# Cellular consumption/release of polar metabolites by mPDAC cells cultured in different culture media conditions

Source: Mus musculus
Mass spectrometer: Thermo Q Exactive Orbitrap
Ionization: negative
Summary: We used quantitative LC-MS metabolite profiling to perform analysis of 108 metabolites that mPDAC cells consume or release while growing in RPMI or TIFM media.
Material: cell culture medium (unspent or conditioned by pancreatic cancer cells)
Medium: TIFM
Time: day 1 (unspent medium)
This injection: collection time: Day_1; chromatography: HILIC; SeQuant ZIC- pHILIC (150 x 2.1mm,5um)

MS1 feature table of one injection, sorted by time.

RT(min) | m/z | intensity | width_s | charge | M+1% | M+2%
4.11 | 204.915 | 2.0e4 | 10 | - | - | -
4.13 | 267.093 | 2.2e5 | 16 | 1 | 16 | -
4.13 | 98.026 | 4.0e4 | 24 | - | - | -
4.13 | 248.082 | 3.1e4 | 9 | - | - | -
4.13 | 193.102 | 2.8e4 | 28 | - | - | -
4.15 | 206.952 | 3.0e4 | 16 | - | - | -
4.15 | 227.999 | 2.0e4 | 12 | - | - | -
4.15 | 334.973 | 2.0e4 | 9 | - | - | -
4.17 | 307.960 | 2.1e4 | 15 | - | - | -
4.17 | 115.077 | 1.9e4 | 47 | - | - | -
4.19 | 213.014 | 3.0e4 | 16 | - | - | -
4.19 | 637.891 | 2.5e4 | 9 | - | - | -
4.19 | 140.979 | 2.0e4 | 116 | - | - | -
4.21 | 85.030 | 5.6e4 | 46 | - | - | -
4.21 | 145.052 | 3.0e4 | 16 | - | - | -
4.21 | 335.905 | 3.0e4 | 56 | - | - | -
4.21 | 119.977 | 2.2e4 | 13 | - | - | -
4.21 | 159.479 | 2.2e4 | 10 | - | - | -
4.23 | 220.938 | 3.8e4 | 149 | - | - | -
4.23 | 133.015 | 3.0e4 | 15 | - | - | -
4.25 | 91.031 | 3.4e4 | 46 | - | - | -
4.25 | 662.395 | 2.4e4 | 7 | - | - | -
4.27 | 111.016 | 4.7e4 | 5 | - | - | -
4.27 | 141.925 | 4.0e4 | 59 | - | - | -
4.27 | 270.891 | 3.4e4 | 86 | - | - | -
4.27 | 163.092 | 3.3e4 | 11 | - | - | -
4.27 | 116.026 | 2.4e4 | 30 | - | - | -
4.27 | 159.474 | 2.3e4 | 12 | - | - | -
4.29 | 192.035 | 3.2e4 | 13 | - | - | -
4.29 | 131.495 | 2.5e4 | 5 | - | - | -
4.29 | 334.955 | 2.3e4 | 7 | - | - | -
4.29 | 400.872 | 2.0e4 | 58 | - | - | -
4.29 | 132.031 | 2.0e4 | 25 | - | - | -
4.31 | 111.017 | 9.3e4 | 7 | - | - | -
4.31 | 357.105 | 5.1e4 | 15 | - | - | -
4.31 | 284.988 | 3.7e4 | 15 | - | - | -
4.31 | 111.033 | 3.5e4 | 4 | - | - | -
4.31 | 111.011 | 3.4e4 | 6 | - | - | -
4.31 | 753.660 | 2.3e4 | 19 | - | - | -
4.31 | 104.004 | 2.0e4 | 12 | - | - | -
4.33 | 111.016 | 1.1e5 | 7 | - | - | -
4.33 | 151.014 | 7.1e4 | 13 | - | - | -
4.33 | 423.932 | 3.8e4 | 12 | - | - | -
4.33 | 115.034 | 3.8e4 | 11 | - | - | -
4.33 | 78.920 | 3.0e4 | 30 | - | - | -
4.33 | 111.013 | 2.2e4 | 10 | - | - | -
4.35 | 194.048 | 1.1e5 | 11 | - | - | -
4.35 | 172.996 | 3.4e4 | 8 | - | - | -
4.35 | 142.918 | 2.8e4 | 46 | - | - | -
4.35 | 133.003 | 2.6e4 | 15 | - | - | -
4.37 | 195.004 | 2.7e4 | 12 | - | - | -
4.37 | 553.697 | 2.3e4 | 7 | - | - | -
4.39 | 112.018 | 9.8e4 | 12 | - | - | -
4.39 | 126.954 | 3.8e4 | 12 | - | - | -
4.39 | 255.994 | 2.1e4 | 11 | - | - | -
4.41 | 111.018 | 8.8e4 | 7 | - | - | -
4.41 | 135.946 | 6.0e4 | 146 | - | - | -
4.41 | 159.477 | 3.6e4 | 58 | - | - | -
4.41 | 294.906 | 2.7e4 | 74 | - | - | -
4.41 | 122.977 | 2.2e4 | 33 | - | - | -
4.41 | 662.404 | 2.1e4 | 5 | - | - | -
4.41 | 167.067 | 2.0e4 | 19 | - | - | -
4.43 | 196.905 | 8.7e4 | 94 | - | - | -
4.43 | 212.004 | 7.7e4 | 13 | - | - | -
4.43 | 80.917 | 3.4e4 | 41 | - | - | -
4.43 | 183.029 | 2.4e4 | 12 | - | - | -
4.43 | 502.850 | 2.1e4 | 39 | - | - | -
4.45 | 93.010 | 2.4e4 | 27 | - | - | -
4.45 | 257.927 | 2.4e4 | 104 | - | - | -
4.45 | 104.004 | 2.1e4 | 12 | - | - | -
4.47 | 90.029 | 4.0e4 | 13 | - | - | -
4.47 | 136.993 | 3.5e4 | 12 | - | - | -
4.47 | 197.825 | 2.2e4 | 7 | - | - | -
4.49 | 188.067 | 3.9e4 | 19 | - | - | -
4.51 | 144.050 | 2.1e5 | 17 | - | - | -
4.51 | 335.014 | 8.9e4 | 13 | - | - | -
4.51 | 423.962 | 3.2e4 | 6 | - | - | -
4.53 | 76.971 | 1.2e5 | 6 | - | - | -
4.55 | 181.102 | 1.5e5 | 16 | - | - | -
4.55 | 115.005 | 3.0e4 | 16 | - | - | -
4.55 | 161.055 | 2.7e4 | 6 | - | - | -
4.55 | 378.035 | 2.3e4 | 13 | - | - | -
4.57 | 281.111 | 5.9e4 | 17 | - | - | -
4.57 | 485.137 | 3.0e4 | 36 | - | - | -
4.61 | 350.864 | 8.2e4 | 91 | - | - | -
4.61 | 125.901 | 2.8e4 | 10 | - | - | -
4.61 | 192.035 | 2.8e4 | 8 | - | - | -
4.61 | 137.988 | 2.3e4 | 10 | - | - | -
4.63 | 415.982 | 5.2e4 | 11 | - | - | -
4.63 | 637.908 | 2.5e4 | 11 | - | - | -
4.65 | 186.042 | 3.0e4 | 10 | - | - | -
4.67 | 76.971 | 1.3e5 | 10 | - | - | -
4.67 | 188.941 | 8.7e4 | 174 | - | - | -
4.67 | 115.004 | 2.8e4 | 11 | - | - | -
4.69 | 258.923 | 8.1e4 | 106 | - | - | -
4.69 | 184.970 | 4.7e4 | 144 | - | - | -
4.69 | 277.934 | 2.0e4 | 39 | - | - | -
4.71 | 252.886 | 8.0e4 | 42 | - | - | -
4.71 | 104.004 | 2.7e4 | 10 | - | - | -
4.71 | 499.153 | 2.5e4 | 44 | - | - | -
4.73 | 144.050 | 6.0e4 | 5 | - | - | -
4.73 | 330.864 | 2.0e4 | 34 | - | - | -
4.75 | 254.884 | 8.0e4 | 43 | - | - | -
4.77 | 277.966 | 4.6e4 | 55 | - | - | -
4.77 | 310.905 | 3.8e4 | 48 | - | - | -
4.77 | 152.004 | 2.9e4 | 42 | - | - | -
4.77 | 637.887 | 2.2e4 | 13 | - | - | -
4.79 | 275.938 | 2.1e4 | 80 | - | - | -
4.81 | 370.872 | 2.1e4 | 30 | - | - | -
4.83 | 141.925 | 3.4e4 | 12 | - | - | -
4.83 | 474.847 | 1.9e4 | 19 | - | - | -
4.85 | 637.898 | 2.7e4 | 17 | - | - | -
4.85 | 233.976 | 2.4e4 | 49 | - | - | -
4.85 | 229.995 | 2.2e4 | 12 | - | - | -
4.87 | 139.065 | 2.3e5 | 16 | - | - | -
4.87 | 414.879 | 3.5e4 | 69 | 1 | 35 | -
4.87 | 134.048 | 3.0e4 | 33 | - | - | -
4.89 | 90.020 | 2.1e5 | 15 | - | - | -
4.89 | 118.034 | 6.7e4 | 15 | - | - | -
4.89 | 351.863 | 2.5e4 | 36 | - | - | -
4.89 | 380.909 | 2.4e4 | 29 | - | - | -
4.89 | 170.084 | 2.1e4 | 61 | - | - | -
4.93 | 336.901 | 1.1e5 | 92 | - | - | -
4.93 | 362.921 | 2.3e4 | 12 | - | - | -
4.93 | 540.835 | 2.2e4 | 33 | - | - | -
4.95 | 389.095 | 4.6e4 | 17 | - | - | -
4.95 | 343.066 | 2.0e4 | 31 | - | - | -
4.97 | 112.053 | 2.4e5 | 5 | - | - | -
4.99 | 284.943 | 1.3e5 | 13 | - | - | -
4.99 | 122.969 | 7.7e4 | 200 | - | - | -
4.99 | 132.014 | 7.0e4 | 14 | - | - | -
4.99 | 228.934 | 5.3e4 | 91 | - | - | -
4.99 | 115.005 | 3.5e4 | 16 | - | - | -
4.99 | 112.973 | 2.6e4 | 14 | - | - | -
4.99 | 204.915 | 2.0e4 | 72 | - | - | -
5.01 | 185.014 | 6.0e4 | 13 | - | - | -
5.01 | 131.036 | 3.0e4 | 36 | - | - | -
5.03 | 76.971 | 1.3e5 | 18 | - | - | -
5.03 | 290.896 | 2.1e4 | 45 | - | - | -
5.03 | 553.685 | 2.0e4 | 7 | - | - | -
5.05 | 340.994 | 2.3e4 | 21 | - | - | -
5.09 | 160.009 | 6.4e4 | 16 | - | - | -
5.09 | 83.037 | 3.6e4 | 17 | - | - | -
5.09 | 423.939 | 2.2e4 | 55 | - | - | -
5.09 | 553.733 | 2.1e4 | 8 | - | - | -
5.13 | 235.956 | 2.4e5 | 20 | - | - | -
5.13 | 159.478 | 3.4e4 | 41 | - | - | -
5.13 | 122.026 | 3.3e4 | 34 | - | - | -
5.13 | 236.955 | 2.6e4 | 24 | - | - | -
5.13 | 423.948 | 2.5e4 | 7 | - | - | -
5.15 | 113.050 | 3.3e4 | 14 | - | - | -
5.15 | 147.031 | 3.1e4 | 21 | - | - | -
5.15 | 156.068 | 2.3e4 | 30 | - | - | -
5.15 | 437.218 | 2.1e4 | 13 | - | - | -
5.15 | 93.010 | 2.0e4 | 20 | - | - | -
5.15 | 144.031 | 2.0e4 | 33 | - | - | -
5.17 | 281.101 | 8.8e4 | 14 | - | - | -
5.17 | 197.960 | 3.7e4 | 48 | - | - | -
5.17 | 313.934 | 3.7e4 | 20 | - | - | -
5.17 | 210.933 | 3.3e4 | 29 | - | - | -
5.19 | 129.020 | 5.8e4 | 25 | - | - | -
5.19 | 320.898 | 3.8e4 | 106 | - | - | -
5.19 | 399.062 | 3.0e4 | 17 | - | - | -
5.19 | 290.132 | 2.3e4 | 7 | - | - | -
5.19 | 137.988 | 2.2e4 | 14 | - | - | -
5.21 | 392.072 | 1.2e5 | 19 | 1 | 19 | -
5.21 | 400.058 | 8.2e4 | 17 | - | - | -
5.21 | 148.045 | 2.6e4 | 12 | - | - | -
5.21 | 167.059 | 2.3e4 | 16 | - | - | -
5.23 | 149.048 | 7.1e4 | 12 | - | - | -
5.23 | 322.080 | 5.7e4 | 19 | - | - | -
5.23 | 116.075 | 2.7e4 | 11 | - | - | -
5.23 | 226.132 | 2.3e4 | 13 | - | - | -
5.23 | 299.916 | 2.2e4 | 5 | - | - | -
5.23 | 240.087 | 1.9e4 | 20 | - | - | -
5.25 | 208.936 | 6.8e4 | 88 | - | - | -
5.25 | 94.978 | 4.6e4 | 28 | - | - | -
5.25 | 401.102 | 2.7e4 | 17 | - | - | -
5.27 | 82.955 | 1.7e5 | 6 | - | - | -
5.27 | 76.971 | 1.5e5 | 18 | - | - | -
5.27 | 134.037 | 7.2e4 | 17 | - | - | -
5.27 | 334.900 | 3.5e4 | 10 | - | - | -
5.27 | 637.910 | 2.8e4 | 32 | - | - | -
5.27 | 440.876 | 2.0e4 | 8 | - | - | -
5.29 | 162.962 | 4.0e4 | 35 | - | - | -
5.29 | 553.685 | 2.0e4 | 6 | - | - | -
5.31 | 256.921 | 1.6e5 | 10 | - | - | -
5.31 | 258.918 | 4.7e4 | 8 | - | - | -
5.31 | 243.082 | 3.1e4 | 17 | - | - | -
5.31 | 302.068 | 2.4e4 | 10 | - | - | -
5.31 | 152.048 | 2.3e4 | 12 | - | - | -
5.33 | 423.931 | 3.0e4 | 14 | - | - | -
5.35 | 82.955 | 2.4e5 | 10 | - | - | -
5.35 | 84.952 | 8.0e4 | 12 | - | - | -
5.35 | 145.025 | 7.0e4 | 21 | - | - | -
5.35 | 147.046 | 4.5e4 | 6 | - | - | -
5.35 | 334.952 | 1.9e4 | 8 | - | - | -
5.37 | 95.981 | 2.3e5 | 65 | - | - | -
5.37 | 338.040 | 1.8e5 | 28 | 1 | 15 | 11
5.37 | 260.062 | 3.0e4 | 8 | - | - | -
5.37 | 110.026 | 2.3e4 | 26 | - | - | -
5.39 | 153.088 | 6.8e4 | 18 | - | - | -
5.39 | 462.177 | 5.9e4 | 11 | 1 | 22 | -
5.41 | 135.069 | 1.4e5 | 17 | - | - | -
5.41 | 325.548 | 2.0e4 | 16 | - | - | -
5.41 | 865.168 | 2.0e4 | 11 | - | - | -
5.41 | 217.110 | 2.0e4 | 17 | - | - | -
5.43 | 227.999 | 4.1e4 | 20 | - | - | -
5.43 | 118.993 | 3.7e4 | 190 | - | - | -
5.43 | 238.110 | 2.9e4 | 28 | - | - | -
5.43 | 349.075 | 2.6e4 | 19 | - | - | -
5.43 | 472.071 | 2.2e4 | 10 | - | - | -
5.45 | 133.062 | 9.1e4 | 8 | - | - | -
5.45 | 159.480 | 3.6e4 | 6 | - | - | -
5.45 | 243.051 | 3.3e4 | 14 | - | - | -
5.45 | 423.958 | 3.2e4 | 10 | - | - | -
5.45 | 415.070 | 3.1e4 | 16 | - | - | -
5.45 | 244.061 | 2.9e4 | 35 | - | - | -
5.45 | 125.901 | 2.9e4 | 37 | - | - | -
5.45 | 553.737 | 2.1e4 | 7 | - | - | -
5.47 | 147.046 | 6.4e4 | 13 | - | - | -
5.47 | 669.089 | 2.5e4 | 14 | - | - | -
5.47 | 591.110 | 2.5e4 | 12 | - | - | -
5.47 | 509.118 | 2.4e4 | 14 | - | - | -
5.47 | 165.070 | 2.3e4 | 12 | - | - | -
5.47 | 112.018 | 2.1e4 | 19 | - | - | -
5.49 | 348.072 | 2.0e5 | 18 | - | - | -
5.49 | 495.122 | 1.7e5 | 12 | 1 | 20 | -
5.49 | 481.198 | 8.1e4 | 19 | - | - | -
5.49 | 342.991 | 6.1e4 | 16 | - | - | -
5.49 | 173.103 | 5.8e4 | 16 | - | - | -
5.49 | 494.125 | 4.9e4 | 10 | - | - | -
5.49 | 286.070 | 4.1e4 | 14 | - | - | -
5.49 | 179.087 | 2.4e4 | 18 | - | - | -
5.49 | 637.601 | 2.0e4 | 17 | - | - | -
5.49 | 446.999 | 2.0e4 | 17 | - | - | -
5.51 | 279.041 | 2.5e5 | 13 | 1 | 10 | 36
5.51 | 322.991 | 1.8e5 | 19 | - | - | -
5.51 | 265.046 | 1.3e5 | 17 | 1 | 9 | -
5.51 | 425.017 | 1.3e5 | 20 | 1 | 21 | 8
5.51 | 487.136 | 1.1e5 | 13 | 1 | 26 | -
5.51 | 327.047 | 9.7e4 | 17 | - | - | -
5.51 | 304.081 | 6.8e4 | 18 | - | - | -
5.51 | 569.260 | 5.3e4 | 19 | - | - | -
5.51 | 381.010 | 4.7e4 | 19 | - | - | -
5.51 | 141.925 | 4.6e4 | 29 | - | - | -
5.51 | 170.033 | 3.6e4 | 19 | - | - | -
5.51 | 200.058 | 3.5e4 | 17 | - | - | -
5.51 | 159.482 | 3.4e4 | 22 | - | - | -
5.51 | 598.984 | 3.1e4 | 18 | - | - | -
5.51 | 115.004 | 2.9e4 | 20 | - | - | -
5.51 | 371.012 | 2.6e4 | 18 | - | - | -
5.51 | 341.042 | 2.3e4 | 12 | - | - | -
5.51 | 127.160 | 2.1e4 | 10 | - | - | -
5.51 | 248.082 | 2.1e4 | 36 | - | - | -
5.53 | 324.989 | 1.9e5 | 18 | 1 | 10 | -
5.53 | 361.001 | 1.1e5 | 16 | 1 | 19 | -
5.53 | 305.039 | 7.2e4 | 18 | - | - | -
5.53 | 325.047 | 6.7e4 | 13 | - | - | -
5.53 | 555.244 | 6.6e4 | 20 | - | - | -
5.53 | 365.050 | 3.7e4 | 16 | - | - | -
5.53 | 583.274 | 3.6e4 | 19 | - | - | -
5.53 | 443.028 | 3.0e4 | 12 | - | - | -
5.53 | 424.021 | 3.0e4 | 16 | - | - | -
5.53 | 326.045 | 2.8e4 | 11 | - | - | -
5.53 | 166.019 | 2.5e4 | 16 | - | - | -
5.53 | 334.977 | 2.1e4 | 10 | - | - | -
5.55 | 502.995 | 4.6e4 | 18 | 1 | 37 | -
5.55 | 438.979 | 3.8e4 | 20 | - | - | -
5.55 | 88.041 | 2.6e4 | 18 | - | - | -
5.55 | 541.226 | 2.1e4 | 22 | - | - | -
5.57 | 203.011 | 2.2e4 | 10 | - | - | -
5.59 | 181.052 | 2.5e4 | 11 | - | - | -
5.59 | 323.995 | 2.1e4 | 19 | - | - | -
5.59 | 423.924 | 2.1e4 | 6 | - | - | -
5.61 | 265.077 | 4.6e4 | 20 | - | - | -
5.61 | 104.004 | 2.2e4 | 5 | - | - | -
5.61 | 253.077 | 2.0e4 | 13 | - | - | -
5.63 | 107.054 | 2.6e5 | 5 | - | - | -
5.63 | 137.942 | 3.2e4 | 7 | - | - | -
5.63 | 242.106 | 1.9e4 | 35 | - | - | -
5.63 | 188.418 | 1.9e4 | 110 | - | - | -
5.65 | 95.981 | 2.6e5 | 19 | - | - | -
5.65 | 392.144 | 1.1e5 | 14 | 1 | 10 | -
5.65 | 587.147 | 2.4e4 | 8 | - | - | -
5.67 | 386.124 | 8.4e4 | 12 | 1 | 20 | -
5.67 | 94.978 | 5.6e4 | 23 | - | - | -
5.67 | 196.030 | 4.3e4 | 16 | - | - | -
5.71 | 350.864 | 9.7e4 | 30 | - | - | -
5.71 | 135.946 | 6.1e4 | 32 | - | - | -
5.71 | 400.017 | 3.4e4 | 10 | - | - | -
5.71 | 93.048 | 2.4e4 | 13 | - | - | -
5.71 | 865.164 | 2.0e4 | 16 | - | - | -
5.73 | 192.913 | 1.2e5 | 141 | - | - | -
5.73 | 104.004 | 3.2e4 | 26 | - | - | -
5.73 | 499.153 | 2.4e4 | 12 | - | - | -
5.73 | 181.030 | 2.3e4 | 14 | - | - | -
5.75 | 316.019 | 1.9e5 | 13 | 1 | 13 | 10
5.75 | 411.093 | 8.1e4 | 31 | 1 | 24 | -
5.75 | 209.117 | 7.7e4 | 16 | - | - | -
5.75 | 323.039 | 3.3e4 | 8 | - | - | -
5.75 | 115.004 | 3.3e4 | 7 | - | - | -
5.75 | 485.138 | 2.9e4 | 12 | - | - | -
5.75 | 423.953 | 2.8e4 | 10 | - | - | -
5.75 | 393.997 | 2.3e4 | 10 | - | - | -
5.77 | 273.885 | 1.2e5 | 31 | - | - | -
5.77 | 91.041 | 8.5e4 | 17 | - | - | -
5.77 | 254.884 | 8.3e4 | 32 | - | - | -
5.77 | 119.051 | 7.6e4 | 13 | - | - | -
5.77 | 106.051 | 4.3e4 | 16 | - | - | -
5.77 | 517.041 | 3.1e4 | 16 | - | - | -
5.77 | 123.057 | 2.2e4 | 13 | - | - | -
5.77 | 330.864 | 2.0e4 | 25 | - | - | -
5.79 | 170.998 | 2.1e5 | 149 | - | - | -
5.79 | 343.075 | 1.5e5 | 29 | 1 | 25 | -
5.79 | 252.886 | 9.3e4 | 30 | - | - | -
5.79 | 147.069 | 7.9e4 | 16 | - | - | -
5.79 | 74.024 | 7.5e4 | 14 | - | - | -
5.79 | 379.104 | 6.7e4 | 18 | - | - | -
5.79 | 274.883 | 5.3e4 | 42 | - | - | -
5.79 | 310.905 | 4.4e4 | 29 | - | - | -
5.79 | 198.026 | 3.3e4 | 13 | - | - | -
5.79 | 115.004 | 2.9e4 | 5 | - | - | -
5.79 | 176.897 | 2.2e4 | 48 | - | - | -
5.79 | 117.037 | 2.1e4 | 19 | - | - | -
5.79 | 144.031 | 1.9e4 | 12 | - | - | -
5.81 | 131.038 | 1.3e5 | 14 | - | - | -
5.81 | 174.956 | 7.7e4 | 37 | - | - | -
5.81 | 337.030 | 4.0e4 | 16 | - | - | -
5.81 | 284.112 | 3.6e4 | 11 | - | - | -
5.81 | 278.092 | 3.3e4 | 11 | - | - | -
5.81 | 423.967 | 2.9e4 | 10 | - | - | -
5.81 | 163.064 | 2.8e4 | 15 | - | - | -
5.81 | 292.894 | 2.3e4 | 24 | - | - | -
5.81 | 553.750 | 2.2e4 | 6 | - | - | -
5.81 | 324.036 | 2.2e4 | 10 | - | - | -
5.83 | 76.971 | 1.7e5 | 5 | - | - | -
5.83 | 440.876 | 1.9e4 | 25 | - | - | -
5.85 | 171.034 | 2.9e4 | 15 | - | - | -
5.85 | 109.059 | 2.1e4 | 18 | - | - | -
5.87 | 135.025 | 3.7e4 | 12 | - | - | -
5.87 | 337.901 | 3.2e4 | 24 | - | - | -
5.89 | 293.054 | 2.4e5 | 15 | 1 | 11 | -
5.89 | 226.085 | 4.7e4 | 14 | - | - | -
5.89 | 210.933 | 3.7e4 | 36 | - | - | -
5.91 | 136.029 | 1.3e5 | 15 | - | - | -
5.91 | 208.936 | 7.7e4 | 31 | - | - | -
5.91 | 234.958 | 6.0e4 | 17 | - | - | -
5.91 | 188.094 | 5.0e4 | 33 | 3 | 35 | -
5.91 | 373.166 | 3.3e4 | 12 | - | - | -
5.91 | 207.006 | 3.2e4 | 11 | - | - | -
5.91 | 416.945 | 2.3e4 | 14 | - | - | -
5.91 | 309.999 | 2.0e4 | 14 | - | - | -
5.93 | 76.971 | 1.7e5 | 12 | - | - | -
5.93 | 271.072 | 1.1e5 | 15 | 1 | 13 | -
5.93 | 197.007 | 1.1e5 | 21 | - | - | -
5.93 | 337.018 | 5.7e4 | 14 | - | - | -
5.93 | 250.953 | 3.8e4 | 11 | - | - | -
5.93 | 115.004 | 3.7e4 | 14 | - | - | -
5.93 | 184.063 | 3.5e4 | 64 | - | - | -
5.93 | 233.926 | 2.5e4 | 27 | - | - | -
5.95 | 315.036 | 1.1e5 | 11 | - | - | -
5.95 | 219.015 | 6.2e4 | 20 | - | - | -
5.95 | 94.985 | 4.1e4 | 15 | - | - | -
5.95 | 412.974 | 2.8e4 | 10 | - | - | -
5.95 | 146.047 | 2.2e4 | 19 | - | - | -
5.95 | 237.000 | 2.2e4 | 20 | - | - | -
5.95 | 140.920 | 2.0e4 | 10 | - | - | -
5.95 | 473.058 | 2.0e4 | 7 | - | - | -
5.97 | 308.999 | 1.6e5 | 19 | - | - | -
5.97 | 232.927 | 1.5e5 | 37 | - | - | -
5.97 | 414.879 | 3.3e4 | 26 | - | - | -
5.97 | 199.002 | 3.1e4 | 15 | - | - | -
5.97 | 335.905 | 2.8e4 | 33 | - | - | -
5.97 | 298.071 | 2.6e4 | 14 | - | - | -
5.97 | 135.016 | 2.2e4 | 15 | - | - | -
5.97 | 553.710 | 2.0e4 | 6 | - | - | -
5.99 | 173.959 | 1.1e5 | 37 | - | - | -
5.99 | 223.966 | 2.3e4 | 15 | - | - | -
6.01 | 149.065 | 2.0e4 | 7 | - | - | -
6.03 | 89.022 | 1.4e5 | 5 | - | - | -
6.03 | 140.073 | 2.8e4 | 35 | - | - | -
6.03 | 205.073 | 2.0e4 | 12 | - | - | -
6.05 | 348.956 | 7.1e4 | 9 | - | - | -
6.05 | 368.980 | 2.7e4 | 8 | - | - | -
6.05 | 103.016 | 2.5e4 | 11 | - | - | -
6.07 | 270.977 | 2.6e5 | 12 | - | - | -
6.07 | 287.992 | 8.1e4 | 12 | - | - | -
6.07 | 269.981 | 7.1e4 | 11 | - | - | -
6.07 | 156.965 | 4.9e4 | 15 | - | - | -
6.07 | 201.059 | 4.4e4 | 25 | - | - | -
6.07 | 230.015 | 2.2e4 | 5 | - | - | -
6.07 | 266.002 | 2.1e4 | 6 | - | - | -
6.09 | 291.998 | 2.3e5 | 12 | - | - | -
6.09 | 366.967 | 1.7e5 | 12 | 1 | 25 | -
6.09 | 369.977 | 1.2e5 | 11 | - | - | -
6.09 | 444.944 | 9.6e4 | 11 | - | - | -
6.09 | 166.083 | 6.1e4 | 35 | - | - | -
6.09 | 291.002 | 6.1e4 | 12 | - | - | -
6.09 | 272.991 | 5.6e4 | 13 | - | - | -
